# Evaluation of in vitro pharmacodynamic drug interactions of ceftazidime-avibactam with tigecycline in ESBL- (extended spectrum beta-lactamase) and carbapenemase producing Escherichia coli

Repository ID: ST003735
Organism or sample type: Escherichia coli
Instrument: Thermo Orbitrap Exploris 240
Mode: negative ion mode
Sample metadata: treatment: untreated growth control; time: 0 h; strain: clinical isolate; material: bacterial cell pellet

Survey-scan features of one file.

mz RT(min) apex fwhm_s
761.5330 1.54 5.1e5 4
185.1185 1.54 5.0e5 6
771.5178 1.54 4.1e5 4
335.2267 1.54 3.7e5 4
277.1444 1.54 3.3e5 5
705.4708 1.54 3.2e5 3
743.4868 1.54 2.9e5 4
178.8973 1.54 2.8e5 3
731.4861 1.54 2.5e5 3
303.1063 1.54 2.0e5 3
353.1433 1.54 1.9e5 3
285.2074 1.54 1.8e5 9
257.0604 1.54 1.7e5 6
367.1954 1.54 1.4e5 2
321.2108 1.55 2.0e6 4
665.4399 1.55 1.1e6 3
235.1375 1.55 1.1e6 3
763.5126 1.55 1.0e6 3
289.0906 1.55 7.5e5 3
789.5282 1.55 6.6e5 2
221.1218 1.55 5.7e5 2
273.1532 1.55 5.3e5 3
845.6574 1.55 5.0e5 3
417.2111 1.55 4.3e5 2
425.1130 1.55 3.8e5 2
267.1062 1.55 3.4e5 2
663.4239 1.55 3.1e5 2
287.1687 1.55 2.9e5 4
707.4875 1.55 2.6e5 2
247.1375 1.55 1.9e5 2
340.0977 1.55 1.7e5 3
740.5228 1.55 1.3e5 23
287.0707 1.56 8.6e5 2
761.4972 1.56 7.0e5 2
735.4813 1.56 6.1e5 2
200.9996 1.56 5.9e5 2
263.0748 1.56 4.3e5 2
235.0283 1.56 3.3e5 3
273.1345 1.56 3.3e5 4
215.1654 1.56 2.8e5 6
673.4616 1.56 2.1e5 19
205.1599 1.56 1.9e5 26
702.5076 1.57 2.3e6 3
193.0905 1.57 2.1e6 2
209.1549 1.57 1.8e6 4
172.9915 1.57 1.7e6 2
269.1396 1.57 1.6e6 3
321.1745 1.57 1.5e6 3
295.1223 1.57 1.2e6 2
341.1432 1.57 1.2e6 2
355.1592 1.57 1.0e6 2
261.0591 1.57 9.4e5 2
193.0542 1.57 9.0e5 2
116.9346 1.57 7.3e5 3
283.1011 1.57 6.8e5 4
369.1746 1.57 6.7e5 2
283.0648 1.57 6.7e5 2
249.1168 1.57 6.2e5 2
305.1432 1.57 6.2e5 2
101.0245 1.57 5.8e5 3
201.0229 1.57 5.8e5 2
339.1641 1.57 5.6e5 2
459.2060 1.57 5.6e5 2
297.1168 1.57 5.2e5 4
241.1447 1.57 5.2e5 3
700.4903 1.57 4.9e5 3
237.0804 1.57 4.9e5 3
691.5119 1.57 4.7e5 4
295.1752 1.57 4.4e5 2
263.1325 1.57 4.3e5 3
311.0960 1.57 3.6e5 3
712.4922 1.57 3.4e5 3
256.1919 1.57 3.3e5 2
685.4628 1.57 3.0e5 3
730.5387 1.57 2.8e5 4
211.1341 1.57 2.7e5 6
353.1802 1.57 2.6e5 2
79.9569 1.57 2.6e5 4
676.4910 1.57 1.8e5 4
200.0931 1.58 2.2e6 3
309.1746 1.58 2.2e6 3
253.0389 1.58 2.0e6 3
173.1184 1.58 1.9e6 4
114.9364 1.58 1.8e6 3
379.2166 1.58 1.7e6 2
202.0293 1.58 1.5e6 2
343.1588 1.58 1.5e6 2
123.9022 1.58 1.5e6 3
634.4454 1.58 1.4e6 3
269.0854 1.58 1.4e6 2
337.1697 1.58 1.4e6 3
163.0403 1.58 1.4e6 3
221.0491 1.58 1.3e6 3
313.0601 1.58 1.3e6 2
177.0923 1.58 1.3e6 3
211.0978 1.58 1.2e6 2
221.0854 1.58 1.2e6 3
241.1083 1.58 1.2e6 3
179.0384 1.58 1.2e6 3
333.1130 1.58 1.1e6 2
271.1188 1.58 1.1e6 3
213.1134 1.58 1.1e6 3
325.1657 1.58 1.1e6 3
235.1011 1.58 1.1e6 2
227.1291 1.58 1.0e6 3
147.9467 1.58 1.0e6 3
215.0021 1.58 1.0e6 2
251.0594 1.58 1.0e6 3
357.1747 1.58 1.0e6 3
357.0217 1.58 9.9e5 2
327.1274 1.58 9.9e5 2
227.0927 1.58 9.9e5 3
249.0782 1.58 9.8e5 3
257.1396 1.58 9.6e5 3
159.0669 1.58 9.6e5 3
192.0828 1.58 9.5e5 3
225.1134 1.58 8.8e5 4
85.0295 1.58 8.7e5 4
311.1866 1.58 8.5e5 3
259.1089 1.58 8.0e5 3
383.1024 1.58 7.3e5 2
267.1238 1.58 7.3e5 2
321.1380 1.58 7.2e5 2
183.1029 1.58 7.2e5 3
194.9739 1.58 7.2e5 4
632.4295 1.58 7.2e5 3
197.0821 1.58 7.2e5 2
266.0745 1.58 7.2e5 3
252.0912 1.58 6.9e5 2
215.0927 1.58 6.8e5 2
323.1544 1.58 6.3e5 4
223.0283 1.58 6.2e5 2
169.0871 1.58 5.9e5 2
229.1447 1.58 5.5e5 3
275.1402 1.58 5.4e5 3
149.9449 1.58 5.4e5 2
497.1678 1.58 5.3e5 2
178.0671 1.58 5.3e5 21
449.2312 1.58 4.9e5 2
215.1290 1.58 4.7e5 3
405.1443 1.58 4.6e5 2
728.5230 1.58 4.6e5 3
658.4428 1.58 4.4e5 3
217.0722 1.58 4.4e5 2
201.1498 1.58 4.4e5 3
285.1343 1.58 4.1e5 4
243.0874 1.58 4.1e5 2
257.1032 1.58 4.0e5 3
213.0770 1.58 3.9e5 3
281.1394 1.58 3.9e5 2
287.2228 1.58 3.9e5 5
125.9005 1.58 3.9e5 3
79.9559 1.58 3.8e5 5
283.1552 1.58 3.7e5 4
704.4868 1.58 3.6e5 3
267.0909 1.58 3.5e5 3
80.9652 1.58 3.5e5 4
239.1292 1.58 3.5e5 7
229.1082 1.58 3.4e5 4
674.4746 1.58 3.3e5 4
239.0948 1.58 3.3e5 5
243.1239 1.58 3.2e5 4
237.1133 1.58 3.0e5 3
337.2045 1.58 2.8e5 4
239.0596 1.58 2.7e5 4
315.1815 1.58 2.7e5 3
297.1709 1.58 2.7e5 3
341.1610 1.58 2.6e5 3
271.1552 1.58 2.6e5 3
143.0715 1.58 2.2e5 5
275.1501 1.58 2.1e5 3
214.8331 1.59 1.3e6 3
169.0984 1.59 1.3e6 3
221.8007 1.59 1.3e6 4
212.8349 1.59 1.2e6 3
223.7985 1.59 1.2e6 3
325.1196 1.59 1.0e6 2
157.0872 1.59 5.0e5 4
216.8305 1.59 4.8e5 2
125.8991 1.59 3.0e5 4
201.1134 1.59 2.3e5 5
101.0609 1.60 1.6e6 4
464.2786 1.60 8.0e5 4
233.0933 1.60 5.5e5 3
241.0835 1.60 1.8e5 4
87.0452 1.62 5.7e5 12
319.1302 1.62 2.3e5 4
153.0671 1.62 1.5e5 3
235.1216 1.62 1.1e5 5
449.1703 1.63 6.9e5 6
424.2476 1.63 5.5e5 6
134.0725 1.63 2.7e5 4
146.0725 1.63 2.0e5 3
253.0290 1.63 1.6e5 4
107.0382 1.63 1.5e5 6
266.1035 1.63 1.4e5 4
261.1345 1.63 1.4e5 5
422.2319 1.63 1.2e5 5
106.0561 1.63 1.1e5 6
171.0679 1.64 7.8e5 3
